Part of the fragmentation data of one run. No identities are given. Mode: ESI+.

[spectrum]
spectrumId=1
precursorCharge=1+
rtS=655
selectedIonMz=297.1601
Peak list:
56.9650; 11% | 57.0703; 6% | 75.9694; 2% | 84.9596; 6%
133.0655; 2% | 244.2390; 2% | 297.1605; 100%

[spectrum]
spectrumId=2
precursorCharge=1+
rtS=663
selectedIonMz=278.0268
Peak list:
56.9651; 100% | 74.9753; 6% | 112.0757; 9% | 213.9839; 5%
231.9951; 70% | 236.0715; 22% | 250.0056; 76% | 251.0085; 5%
255.0111; 17% | 273.0217; 11%

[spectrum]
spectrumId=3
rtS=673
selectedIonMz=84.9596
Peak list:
53.0026; 7% | 56.9651; 100% | 84.9598; 13%

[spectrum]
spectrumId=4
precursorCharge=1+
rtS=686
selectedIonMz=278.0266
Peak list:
56.9650; 100% | 73.9913; 8% | 74.9754; 3% | 149.0235; 2%
231.9946; 59% | 236.0710; 15% | 237.0739; 3% | 250.0057; 81%
255.0105; 16% | 273.0222; 11%

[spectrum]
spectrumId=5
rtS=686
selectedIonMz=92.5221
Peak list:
52.0185; 100% | 56.9651; 7% | 59.9305; 31% | 60.9579; 25%
62.9292; 14% | 64.9394; 7%

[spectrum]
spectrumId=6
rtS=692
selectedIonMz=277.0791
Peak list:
56.9651; 100% | 62.9292; 27% | 169.9695; 27% | 212.0163; 15%
231.9948; 74% | 236.0715; 41% | 250.0056; 74% | 254.0631; 42%
255.0108; 19% | 273.0218; 12%

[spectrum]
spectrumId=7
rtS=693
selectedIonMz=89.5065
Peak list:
55.9347; 40% | 56.9651; 100% | 57.9351; 5% | 72.9371; 42%

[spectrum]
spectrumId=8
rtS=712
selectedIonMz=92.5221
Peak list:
52.0185; 100% | 53.9686; 5% | 53.9978; 7% | 59.9305; 27%
60.9580; 9% | 62.9293; 12% | 87.0630; 7%

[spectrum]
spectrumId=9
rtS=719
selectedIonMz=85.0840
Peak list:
53.0026; 10% | 56.9650; 100% | 71.9519; 12%

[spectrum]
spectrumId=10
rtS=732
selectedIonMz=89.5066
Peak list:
55.9347; 66% | 56.9651; 100% | 57.9352; 7% | 67.0038; 4%
72.9373; 59% | 81.9363; 4%

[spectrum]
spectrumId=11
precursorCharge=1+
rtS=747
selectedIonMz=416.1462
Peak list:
57.0701; 3% | 72.0444; 40% | 72.9981; 12% | 88.0215; 100%
183.9863; 5% | 184.0732; 5% | 279.1497; 4% | 286.9954; 10%
289.1401; 6% | 416.1467; 40%

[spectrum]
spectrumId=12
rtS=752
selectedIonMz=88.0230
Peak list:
53.9394; 42% | 54.9379; 63% | 56.9649; 74% | 70.0651; 100%
70.9419; 67% | 71.0493; 52% | 71.9404; 65%

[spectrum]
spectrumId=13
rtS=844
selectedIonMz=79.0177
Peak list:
51.0233; 8% | 53.0025; 100% | 53.0389; 10% | 55.0182; 13%
55.9347; 6% | 56.9652; 7% | 58.3415; 6% | 61.0109; 15%
63.9979; 61% | 79.0212; 59%

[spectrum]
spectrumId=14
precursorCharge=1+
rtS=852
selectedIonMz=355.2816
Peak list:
51.9404; 8% | 55.0543; 5% | 58.0644; 4% | 59.9903; 4%
184.0728; 9% | 185.1856; 6% | 355.2819; 100%

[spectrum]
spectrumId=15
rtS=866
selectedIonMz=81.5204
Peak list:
53.0026; 7% | 53.9978; 2% | 54.0341; 26% | 56.9651; 100%

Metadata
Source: Homo sapiens
MS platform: Q Exactive
Clinical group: first episode psychosis
Material: plasma
Study: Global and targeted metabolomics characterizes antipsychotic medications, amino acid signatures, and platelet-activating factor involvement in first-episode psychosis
